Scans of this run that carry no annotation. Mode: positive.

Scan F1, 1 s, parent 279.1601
High (50-100%) | 149.0235
Low (0-15%) | 95.0853 156.9491 158.9031 180.8953 220.8892 220.9705 221.2161 229.9236 239.9194 260.8473

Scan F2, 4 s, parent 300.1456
High (50-100%) | 282.1596 283.2921
Mid (15-50%) | 239.8323 240.9329 242.0587 254.2708 264.2451 272.3393
Low (0-15%) | 125.9380 139.0394 150.1106 168.2062 181.8546 215.0302

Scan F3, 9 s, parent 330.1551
High (50-100%) | 186.1323 210.8783 312.1402
Mid (15-50%) | 128.9348 207.0776 245.0034 247.0861 253.2370 258.1537 269.7970 272.1976 285.1692 285.9219 312.9727

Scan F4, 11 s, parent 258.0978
High (50-100%) | 186.0041 240.1604 241.1460
Mid (15-50%) | 109.0637 176.1859 197.1390 198.2115 199.9605 202.1678 205.1773 216.0438 220.1813 226.1482 239.2173

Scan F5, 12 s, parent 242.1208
High (50-100%) | 224.2117 225.2548
Mid (15-50%) | 157.0279 181.2252 196.1661
Low (0-15%) | 81.0204 106.0974 121.1144 130.1012 152.0476 181.9808 183.2260 200.2171 214.1170

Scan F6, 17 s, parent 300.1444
High (50-100%) | 282.0548 283.0771
Mid (15-50%) | 238.0163 243.9398
Low (0-15%) | 93.1194 142.1566 152.0575 169.1231 207.7962 215.1031 228.9254 240.0743 256.0696 258.0909

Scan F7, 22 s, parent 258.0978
High (50-100%) | 197.9554 240.2283 241.1382
Mid (15-50%) | 111.1057 146.9782 185.9494 216.1982 216.9869 241.8520
Low (0-15%) | 133.0978 150.9436 167.2162 189.9536 223.0248

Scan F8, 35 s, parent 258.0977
High (50-100%) | 239.8731 241.1538
Mid (15-50%) | 166.0276 192.2380 197.1199 199.0735 200.1463 205.1868 216.1495 217.2253
Low (0-15%) | 168.1975 219.9353 223.2256 230.9959

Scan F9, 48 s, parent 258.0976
High (50-100%) | 197.9027 239.9792 241.0974
Mid (15-50%) | 135.0338 145.1594 173.0288 186.9026 200.9323 212.2323 214.0942 216.0651 217.0345 218.0816
Low (0-15%) | 133.0886

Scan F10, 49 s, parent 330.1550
High (50-100%) | 186.1295 211.0787 269.9563 271.0708 288.9958 313.2288
Mid (15-50%) | 128.9133 207.2636 244.9438 249.0887 253.0539 254.1288 266.8896 311.1805

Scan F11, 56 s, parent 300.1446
High (50-100%) | 282.3232 283.0917
Mid (15-50%) | 232.1095
Low (0-15%) | 111.0944 154.9954 164.8847 177.9711 201.1810 221.0936 242.0554 254.2517 255.1170 259.0026 275.1224

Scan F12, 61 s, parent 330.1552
High (50-100%) | 186.1109 211.0475 244.9052
Mid (15-50%) | 145.1616 164.9883 188.0675 203.1644 207.1990 256.2226 270.0255 272.2935 294.0072 311.8643 313.0739

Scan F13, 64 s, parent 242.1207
High (50-100%) | 182.1740 224.2255
Mid (15-50%) | 156.1753 196.0637 225.0872
Low (0-15%) | 145.9229 154.0963 157.0075 170.1199 183.1031 194.0806 197.1532 200.0287 222.1568

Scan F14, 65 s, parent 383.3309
High (50-100%) | 365.2236
Mid (15-50%) | 284.8423 323.0239
Low (0-15%) | 122.9989 163.1959 253.1966 271.3109 299.0482 325.0869 327.1173 347.0571 355.2345 366.1660 375.3678

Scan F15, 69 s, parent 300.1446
High (50-100%) | 242.0742 282.2636 283.2345
Mid (15-50%) | 186.0446 281.2433
Low (0-15%) | 168.1093 214.9381 237.0198 237.9304 239.9128 254.3155 256.0836 270.9145 297.1206

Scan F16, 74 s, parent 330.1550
High (50-100%) | 186.1088 210.9699 244.9987 272.2584 312.0114 313.1783
Mid (15-50%) | 207.1786 213.1960 248.0465 248.9789 254.0171 270.0738 288.8398 294.0456

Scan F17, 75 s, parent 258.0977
High (50-100%) | 240.2162 241.1432
Mid (15-50%) | 102.1159 155.1934 170.0894 172.9425 186.1367 198.0555 199.8808 215.1216 216.8658 222.9242 231.2346 239.2119

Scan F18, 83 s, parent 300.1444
High (50-100%) | 282.2888 283.1667
Mid (15-50%) | 168.2187 221.0140 240.1104 256.3210 259.0176 264.1346
Low (0-15%) | 146.1752 175.1997 197.1834 215.1539 265.1453 281.1077

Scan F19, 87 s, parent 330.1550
High (50-100%) | 211.0019 311.9829 313.0351
Mid (15-50%) | 145.1316 186.1066 207.1217 232.0996 256.2302 258.2160 269.8696 287.0614
Low (0-15%) | 243.9869 253.9904 287.9831

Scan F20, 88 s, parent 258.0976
High (50-100%) | 216.7800 240.1886
Mid (15-50%) | 103.1430 125.0789 138.1691 171.1405 199.0436 212.1770 213.2178 250.1888
Low (0-15%) | 167.1474 186.1757 230.9775 239.2468

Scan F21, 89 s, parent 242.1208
High (50-100%) | 224.2066 225.1303
Mid (15-50%) | 100.0300 121.1477 155.1352 157.1042 182.1078 196.1898 200.1454
Low (0-15%) | 83.1088 144.9350 160.0157 162.0171 183.1155

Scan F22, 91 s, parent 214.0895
High (50-100%) | 158.1796 197.2109
Mid (15-50%) | 88.9723 112.0266 126.1017 154.1493 155.1088 155.8896 170.1600 173.1032 179.0266 186.2159
Low (0-15%) | 115.9839 141.1805

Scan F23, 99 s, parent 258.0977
High (50-100%) | 240.2513
Mid (15-50%) | 89.1239 186.0514 206.9443 214.0843 217.0853 232.1371
Low (0-15%) | 133.0745 166.1189 173.8715 185.1547 196.2510 222.1990

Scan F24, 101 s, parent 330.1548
High (50-100%) | 330.1518
Mid (15-50%) | 211.0621 244.9247 312.9625
Low (0-15%) | 186.1011 207.0360 251.9245 253.0002 254.0058 272.0018 286.1017 286.9965 294.0718 312.1289

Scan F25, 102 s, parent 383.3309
High (50-100%) | 365.2029
Mid (15-50%) | 247.2574 284.8708 322.8816 324.0065 339.2047 366.2353
Low (0-15%) | 157.1130 163.0361 298.1280 324.9256 327.1448 347.1133 355.4088

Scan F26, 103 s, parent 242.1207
High (50-100%) | 156.9115 182.1638 200.1613 224.1551 225.2008
Mid (15-50%) | 84.0486 123.0833 153.0092 165.0725 177.1658 183.1234 197.2384 206.0257
Low (0-15%) | 184.2016

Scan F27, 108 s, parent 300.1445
High (50-100%) | 282.2715 283.1361
Mid (15-50%) | 240.9732 272.3039 281.2553
Low (0-15%) | 106.0904 150.0091 168.0371 199.2196 240.0810 256.9895 257.9201 264.2154 271.0656

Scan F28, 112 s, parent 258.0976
High (50-100%) | 241.1086
Mid (15-50%) | 184.1702 199.9787 214.2592 216.1779 216.9112 239.0428 240.1344
Low (0-15%) | 100.1372 111.1328 149.0049 186.2369 220.9081 222.2546

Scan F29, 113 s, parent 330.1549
High (50-100%) | 186.1847 211.1909 244.9895 313.3046
Mid (15-50%) | 245.9033 248.9310 253.2136 271.1161 272.1581 283.0622 286.1392 294.1372 303.9315 306.8396

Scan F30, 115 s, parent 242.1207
High (50-100%) | 182.1722 224.2321 225.1085
Mid (15-50%) | 97.9327 136.0686 196.1699 201.1156 208.2326 223.1820 227.9743
Low (0-15%) | 157.0026 168.0888 199.0225 225.9489

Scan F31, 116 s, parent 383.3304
High (50-100%) | 365.1952
Mid (15-50%) | 322.8813 366.1110
Low (0-15%) | 157.1212 159.1104 175.2163 247.1811 271.2001 284.9190 324.9976 327.2210 338.9992 346.9589 355.2959

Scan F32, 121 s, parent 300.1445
High (50-100%) | 300.1466
Mid (15-50%) | 282.2777 283.1382
Low (0-15%) | 199.2222 212.0940 224.2141 240.0640 241.0142 242.1180 256.2196 257.0028 259.2657 272.2937 281.2302

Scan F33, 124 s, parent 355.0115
High (50-100%) | 308.9963 337.0102
Mid (15-50%) | 247.0676 292.9697 294.9567 311.0186
Low (0-15%) | 239.0324 265.0589 267.0581 293.9370 310.1028 336.2927

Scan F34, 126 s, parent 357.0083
High (50-100%) | 296.9690 311.0222 339.0310
Mid (15-50%) | 247.0784 294.9869 313.1039
Low (0-15%) | 229.0939 240.9760 294.0328 296.0172 298.0675 310.0599 312.0056 338.0507

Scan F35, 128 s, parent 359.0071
High (50-100%) | 298.9586 312.9554 340.9869 359.0017
Mid (15-50%) | 247.0193 296.9460 312.0124 315.0865 340.0891
Low (0-15%) | 242.9662 296.0877 297.9575 314.1087 342.1569

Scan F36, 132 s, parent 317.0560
High (50-100%) | 271.0028 289.0353 299.1178
Low (0-15%) | 134.9652 187.1624 219.1246 255.1308 259.1921 271.7561 273.1064 275.1089 288.1906 298.2322 301.2538

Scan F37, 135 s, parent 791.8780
High (50-100%) | 773.8797
Mid (15-50%) | 572.8839
Low (0-15%) | 477.9902 558.8615 686.7335 700.7529 718.9121

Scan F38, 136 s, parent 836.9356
High (50-100%) | 558.8859 572.9017
Mid (15-50%) | 372.9681 413.9708 444.9892 527.8668 531.8988 541.8834 545.9148 645.9547 773.8663
Low (0-15%) | 386.9839 456.8544 485.8334

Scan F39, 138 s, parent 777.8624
High (50-100%) | 558.8215 759.8073
Mid (15-50%) | 686.6942 704.7178
Low (0-15%) | 524.0336 631.8814 760.7464

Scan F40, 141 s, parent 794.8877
High (50-100%) | 776.8403 777.9005
Mid (15-50%) | 575.9655
Low (0-15%) | 481.1373 561.9030 574.0269 575.0267 688.8972 689.8135 702.9139 703.8845 721.8673 758.8610 774.9810

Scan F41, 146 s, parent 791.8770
High (50-100%) | 773.9029
Mid (15-50%) | 572.8875
Low (0-15%) | 478.0160 558.8548 686.7506 700.7885 718.8940

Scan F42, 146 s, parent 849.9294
High (50-100%) | 792.0405
Mid (15-50%) | 552.2171 576.7037 700.3771 813.6175 819.2633
Low (0-15%) | 292.2999 575.6162 577.5373 578.4424 597.2950 606.6719

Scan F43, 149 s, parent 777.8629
High (50-100%) | 558.8983 759.8639
Mid (15-50%) | 686.7949 704.8538
Low (0-15%) | 524.0088 631.9803

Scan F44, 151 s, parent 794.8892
High (50-100%) | 777.0444
Mid (15-50%) | 712.9338 778.0162
Low (0-15%) | 495.4769 521.6693 574.8649 575.9306 630.8903 689.9329 703.9618 708.4141 721.9499 728.9725 773.0446

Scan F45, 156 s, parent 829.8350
High (50-100%) | 666.1409 748.0261
Mid (15-50%) | 515.1336 515.9205 665.1486 680.0981 747.1110 786.3008 788.9276 791.7933 800.5261 807.3752 808.0985 811.8428

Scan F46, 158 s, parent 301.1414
High (50-100%) | 269.0771
Mid (15-50%) | 245.1669
Low (0-15%) | 213.0139 219.1249 227.1346 241.1164 243.2184 255.0885 257.1462 283.1133 284.1786

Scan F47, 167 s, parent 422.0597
High (50-100%) | 338.0359 358.0980 403.9237
Mid (15-50%) | 192.1228 237.9799 290.1023 340.9151
Low (0-15%) | 128.8464 189.9937 340.2074 347.2867 364.0786 377.4511 389.2816

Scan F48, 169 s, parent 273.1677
High (50-100%) | 186.0815 245.1136
Mid (15-50%) | 185.2211 255.2117
Low (0-15%) | 110.0998 161.1682 183.0963 187.0166 200.1416 201.0727 213.1689 214.9929 227.2130 256.2160

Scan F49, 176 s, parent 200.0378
High (50-100%) | 183.2048
Mid (15-50%) | 165.1972 182.1730
Low (0-15%) | 101.0635 103.0997 125.0772 127.1647 138.0940 151.1812 154.1936 157.9518 159.0255 172.1401 181.1559

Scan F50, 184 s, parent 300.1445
High (50-100%) | 283.1278 300.1463
Mid (15-50%) | 227.2108 281.1164 282.3265
Low (0-15%) | 225.1531 228.2258 229.2357 240.1682 241.1991 255.1990 256.2183 268.2731 272.0389

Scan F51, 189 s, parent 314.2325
High (50-100%) | 255.1662
Mid (15-50%) | 85.0662
Low (0-15%) | 241.2053 242.2074 295.3269 296.1946 297.2713

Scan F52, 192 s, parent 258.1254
High (50-100%) | 168.0599 186.0638 240.1214
Low (0-15%) | 168.8486 239.1443 241.1978

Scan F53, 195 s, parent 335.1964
High (50-100%) | 303.1319
Mid (15-50%) | 260.1975 317.2398
Low (0-15%) | 223.0412 246.1695 249.9611 261.0898 274.8366 277.1528 289.2703 299.0986 308.2867 316.2775 318.2881

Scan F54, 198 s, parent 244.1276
High (50-100%) | 170.0547
Mid (15-50%) | 188.0653 244.1282

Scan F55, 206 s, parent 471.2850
High (50-100%) | 291.1765 471.2805
Mid (15-50%) | 453.2661
Low (0-15%) | 181.1000 292.2025 303.2716 304.2996 386.0576 410.8925 413.0820 454.3623

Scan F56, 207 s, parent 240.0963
High (50-100%) | 168.1321 169.1198 222.1398
Mid (15-50%) | 167.0574 182.1356 184.1680 195.1815 198.1173 221.2638 223.1883
Low (0-15%) | 170.1994 181.2020 183.0602 212.2372

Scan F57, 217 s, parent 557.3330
High (50-100%) | 448.1751
Mid (15-50%) | 497.2015 499.0911 538.9827
Low (0-15%) | 471.9830 483.1371 494.0593 495.4374 512.9725 513.9218 521.1313 539.8237 540.4474 550.3692

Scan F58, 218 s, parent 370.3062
High (50-100%) | 317.2705 334.2381
Mid (15-50%) | 259.2970 352.1617 353.0486
Low (0-15%) | 135.1519 161.2075 162.2062 190.2122 215.1480 233.2266 260.2968 286.9060 312.2641

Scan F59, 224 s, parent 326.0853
High (50-100%) | 253.2334 308.2373
Mid (15-50%) | 194.1517 254.2054 266.0091 290.2212 309.3074
Low (0-15%) | 179.2078 196.0563 211.2390 217.1640 281.2491 284.7310 291.0910

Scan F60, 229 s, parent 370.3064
High (50-100%) | 334.2206
Mid (15-50%) | 161.1172 243.2251 352.1461
Low (0-15%) | 135.0887 147.0523 175.2214 233.2640 257.1699 258.1723 285.0878 287.1929 312.1706 335.1623

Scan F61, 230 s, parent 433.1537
High (50-100%) | 377.0604
Mid (15-50%) | 279.0534 320.9881 335.1685
Low (0-15%) | 159.1285 215.1628 223.0397 244.9238 271.1956 322.9929 397.2755 414.3438 415.2279 416.2369

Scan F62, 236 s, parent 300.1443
High (50-100%) | 282.1602 283.1589
Mid (15-50%) | 272.2396
Low (0-15%) | 99.9734 164.1854 218.1393 228.0619 237.2440 239.2602 255.2923 258.2074 259.0528 268.2847 281.2401

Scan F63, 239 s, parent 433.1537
High (50-100%) | 377.0213
Mid (15-50%) | 279.1700 320.9452 335.1315
Low (0-15%) | 215.0935 223.0446 244.9129 271.1252 322.9731 396.2763 397.3045 414.2837 415.1739 416.3321

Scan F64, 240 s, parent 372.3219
High (50-100%) | 128.9536 186.0578 334.2357
Mid (15-50%) | 99.0440 115.0939 137.1307 181.0401 242.8645 288.9712 324.3760 372.3167
Low (0-15%) | 137.1175

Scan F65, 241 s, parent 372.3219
High (50-100%) | 260.1344 287.0329 334.2833 355.2817 356.0715
Mid (15-50%) | 148.1508 242.2023 270.3088 300.1384 312.2605 314.2497 314.9427 326.3005 336.3536

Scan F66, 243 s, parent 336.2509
High (50-100%) | 278.1488 318.2794 319.2679
Mid (15-50%) | 126.0735 182.2000 222.2822 236.9761 275.9993 279.1020 283.3215 294.1774 301.3052 327.0324
Low (0-15%) | 308.1776

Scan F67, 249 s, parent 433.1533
High (50-100%) | 377.0746
Mid (15-50%) | 279.0965 321.0106 335.1775
Low (0-15%) | 159.0978 215.1224 223.0027 245.0204 271.2013 387.2018 396.3461 397.4243 414.2956 415.2905

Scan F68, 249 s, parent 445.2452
High (50-100%) | 343.1320 445.2460
Mid (15-50%) | 128.9536 202.9614 300.1440 341.0167 436.4706
Low (0-15%) | 110.9312 123.9498 128.8560 130.8716 137.8933 198.1260

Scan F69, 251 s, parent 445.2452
High (50-100%) | 429.0028
Mid (15-50%) | 384.9306 426.3409 427.2255
Low (0-15%) | 314.9834 329.2198 333.0569 341.0790 343.0541 347.0463 386.9070 403.2589 409.1854 436.8284

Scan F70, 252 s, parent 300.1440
High (50-100%) | 282.2360 283.2360
Mid (15-50%) | 264.0524
Low (0-15%) | 154.1807 163.1692 169.1077 205.2599 214.8322 236.2192 240.1092 242.1971 267.0828 271.2527 272.3081

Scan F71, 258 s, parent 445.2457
High (50-100%) | 445.2433
Mid (15-50%) | 98.0374 98.1179 128.9528 223.8967 235.1615 300.1446 341.0190 343.1329 353.9165 359.0273 387.2778 397.2880
Low (0-15%) | 162.0280

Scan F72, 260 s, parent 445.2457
High (50-100%) | 429.0283
Mid (15-50%) | 363.0440 426.9828
Low (0-15%) | 325.0977 333.1491 341.0589 343.1701 369.2409 385.0234 386.9786 399.2948 409.2392 427.9533 436.8190

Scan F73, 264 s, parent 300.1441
High (50-100%) | 282.2017 283.2552
Mid (15-50%) | 227.1547 264.2962 272.1051 281.3483
Low (0-15%) | 135.1329 199.1135 218.9123 243.2214 245.1935 255.0904 258.0742 263.2263

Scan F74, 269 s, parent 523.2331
High (50-100%) | 447.3661 465.1224
Mid (15-50%) | 438.0038 463.1028 486.8367 504.5380 505.2144
Low (0-15%) | 211.0860 355.3400 357.2768 430.2920 478.7836 484.9885 487.5780

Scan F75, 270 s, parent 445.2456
High (50-100%) | 427.2072 429.0278
Mid (15-50%) | 333.1602 385.0561 387.2089
Low (0-15%) | 343.1273 347.0478 360.0835 362.7573 389.1205 399.3609 401.0439 403.2434 436.8658

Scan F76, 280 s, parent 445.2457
High (50-100%) | 427.3184 429.1122
Mid (15-50%) | 363.2315 385.0498
Low (0-15%) | 325.2828 333.2348 341.1122 357.1510 360.3745 387.0087 401.0852 409.2889 417.1568 426.3367

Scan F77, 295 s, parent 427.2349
High (50-100%) | 185.0705 315.1930
Mid (15-50%) | 203.1402 269.2037 297.2385 386.1044 409.2711 410.2675
Low (0-15%) | 128.9238 287.2356 314.3219 342.2281 367.1615 381.4287

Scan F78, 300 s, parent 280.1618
High (50-100%) | 262.1938 263.2015
Mid (15-50%) | 244.1897 245.2094
Low (0-15%) | 149.1712 150.0779 163.1717 164.1318 165.1409 205.1421 206.1485 209.1606 223.2068 243.2246

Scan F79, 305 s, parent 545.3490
High (50-100%) | 96.0804 164.9207
Mid (15-50%) | 97.0838 128.9539 147.0033 211.0010
Low (0-15%) | 224.1789 227.0832 249.8970 357.1453 406.4829 459.5078 484.0894 515.8736

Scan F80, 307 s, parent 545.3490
High (50-100%) | 249.9235 485.0899 527.3476
Mid (15-50%) | 210.9541 318.2982 357.2837 450.2475 463.2617 487.1146 501.2841 510.2924 526.3585 528.1750 536.6297

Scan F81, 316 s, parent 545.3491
High (50-100%) | 249.9056 485.1030 487.2707 509.1758 527.4067 536.6351
Mid (15-50%) | 315.1928 425.3324 429.2563 486.0582 488.2523 501.0335 526.5091 528.6867

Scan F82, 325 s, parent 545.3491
High (50-100%) | 485.2154 509.2981 526.7502 527.4766
Mid (15-50%) | 168.0624 249.9149 460.1661 473.5550 486.1699 487.2476 488.3866 500.7585 503.0397 515.0948

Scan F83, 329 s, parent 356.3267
High (50-100%) | 318.3265 338.1421 339.1476
Mid (15-50%) | 246.2792 296.3474 297.0830 300.2253 321.1074 341.0087
Low (0-15%) | 235.2019 270.0823 311.2261 314.0724 315.0204

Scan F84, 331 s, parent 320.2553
High (50-100%) | 263.0388 264.0497
Low (0-15%) | 302.2878

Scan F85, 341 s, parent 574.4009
High (50-100%) | 488.2670 556.3885 557.4068 565.7806
Mid (15-50%) | 455.3208 458.4378 485.1458 487.2359 503.1515 514.2064 516.3281 555.4127
Low (0-15%) | 539.4971 547.6445

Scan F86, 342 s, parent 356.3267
High (50-100%) | 263.0329 318.2396
Mid (15-50%) | 90.8630 184.8484 226.7697 267.9992 286.0101 318.2012 341.8808 351.0727

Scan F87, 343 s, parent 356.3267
High (50-100%) | 318.3533 338.2691 339.2392
Mid (15-50%) | 231.0299 255.0711 256.1894 261.9416 266.9586 268.2096 281.3159 296.1201 300.2093 310.2651 320.3050

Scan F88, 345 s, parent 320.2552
High (50-100%) | 263.0522
Mid (15-50%) | 264.0138

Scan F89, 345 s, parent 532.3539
High (50-100%) | 375.1723 431.2349
Mid (15-50%) | 487.2974
Low (0-15%) | 319.1096 532.3547

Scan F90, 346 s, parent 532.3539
High (50-100%) | 487.2407
Mid (15-50%) | 431.2226
Low (0-15%) | 487.9939 515.3392

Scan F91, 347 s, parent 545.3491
High (50-100%) | 526.4333
Mid (15-50%) | 184.1505 485.3596 507.0607 527.3285
Low (0-15%) | 184.9613 226.9714 284.1305 483.3569 487.3857 501.2757 509.4374 528.1826 529.0595

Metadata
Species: Homo sapiens
Preparation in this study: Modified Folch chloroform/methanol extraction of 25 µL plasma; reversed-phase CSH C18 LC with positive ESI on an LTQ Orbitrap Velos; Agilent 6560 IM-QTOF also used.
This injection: material: plasma; extract: modified Folch chloroform/methanol; method: LC-MS positive mode, Orbitrap Velos, CSH column
Data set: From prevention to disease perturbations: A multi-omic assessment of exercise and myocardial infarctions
